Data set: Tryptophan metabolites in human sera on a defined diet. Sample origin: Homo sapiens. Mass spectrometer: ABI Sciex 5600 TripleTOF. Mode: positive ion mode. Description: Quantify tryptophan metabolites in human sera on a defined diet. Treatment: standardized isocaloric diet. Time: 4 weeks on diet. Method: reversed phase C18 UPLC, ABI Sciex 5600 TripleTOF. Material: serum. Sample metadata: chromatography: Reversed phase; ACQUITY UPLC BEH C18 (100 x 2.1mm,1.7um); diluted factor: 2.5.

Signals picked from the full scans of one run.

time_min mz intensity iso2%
17.06 417.329 7.0e1 -
17.10 113.142 5.0e2 -
17.10 167.050 3.8e2 -
17.10 429.370 2.6e2 -
17.10 150.142 1.9e2 -
17.10 123.109 1.3e2 -
17.10 355.829 1.3e2 -
17.10 317.141 1.2e2 -
17.10 371.863 1.0e2 -
17.10 359.333 8.6e1 -
17.10 188.072 7.8e1 -
17.10 355.255 7.3e1 -
17.10 121.038 6.6e1 -
17.10 226.203 6.0e1 -
17.10 239.261 5.3e1 -
17.10 365.305 5.3e1 -
17.10 283.207 5.2e1 -
17.10 84.003 4.4e1 -
17.10 383.413 4.3e1 -
17.10 193.140 3.8e1 -
17.14 415.320 7.8e2 -
17.14 352.256 3.7e2 -
17.14 399.814 2.7e2 -
17.14 429.291 2.5e2 -
17.14 351.291 2.4e2 -
17.14 319.229 1.9e2 -
17.14 173.095 1.2e2 -
17.14 339.203 1.1e2 -
17.14 305.282 7.4e1 -
17.14 242.310 7.3e1 -
17.14 309.241 6.6e1 -
17.14 315.213 6.4e1 -
17.14 410.304 6.2e1 -
17.14 295.183 6.1e1 -
17.14 215.147 5.5e1 -
17.14 123.092 4.1e1 -
17.17 436.392 4.6e2 -
17.17 349.222 9.2e1 -
17.17 235.193 6.4e1 -
17.17 185.134 5.7e1 -
17.17 237.134 5.3e1 -
17.17 167.122 3.9e1 -
17.17 84.051 3.9e1 -
17.21 496.396 1.2e2 -
17.21 291.301 8.8e1 -
17.21 431.437 7.5e1 -
17.21 447.400 7.3e1 -
17.21 487.361 6.5e1 -
17.21 475.289 6.2e1 -
17.25 370.351 4.1e2 -
17.25 299.171 3.3e2 -
17.25 411.817 1.8e2 -
17.25 411.310 1.6e2 -
17.25 167.086 1.4e2 -
17.25 69.049 1.4e2 -
17.25 391.819 1.3e2 -
17.25 445.416 1.1e2 -
17.25 126.972 9.7e1 -
17.25 239.113 9.2e1 -
17.25 229.168 7.0e1 -
17.25 118.132 7.0e1 -
17.25 341.338 6.9e1 -
17.25 103.964 6.4e1 -
17.25 249.212 4.1e1 -
17.25 165.108 3.7e1 -
17.29 300.177 1.4e2 -
17.29 437.337 1.1e2 -
17.29 227.225 7.0e1 -
17.33 55.044 3.2e2 -
17.33 390.818 1.6e2 -
17.33 98.969 1.5e2 -
17.33 283.138 1.5e2 -
17.33 342.817 8.5e1 -
17.33 354.377 5.3e1 -
17.33 61.011 4.2e1 -
17.37 293.315 2.6e2 -
17.40 384.370 5.4e2 -
17.40 311.329 5.0e2 -
17.40 240.258 4.5e2 -
17.40 165.180 4.3e2 -
17.40 142.136 3.9e2 -
17.40 156.153 3.9e2 -
17.40 177.181 2.9e2 -
17.40 397.378 2.3e2 -
17.40 429.367 2.2e2 -
17.40 95.093 2.0e2 -
17.40 286.506 1.4e2 -
17.40 420.360 1.3e2 -
17.40 167.159 1.2e2 -
17.40 289.316 1.2e2 -
17.40 352.292 1.2e2 -
17.40 357.187 8.7e1 -
17.44 184.185 1.7e2 -
17.48 226.238 7.2e2 -
17.48 301.288 6.8e2 -
17.48 163.165 6.3e2 -
17.48 128.118 6.0e2 -
17.48 270.308 5.3e2 -
17.48 149.147 5.0e2 -
17.48 212.223 5.0e2 -
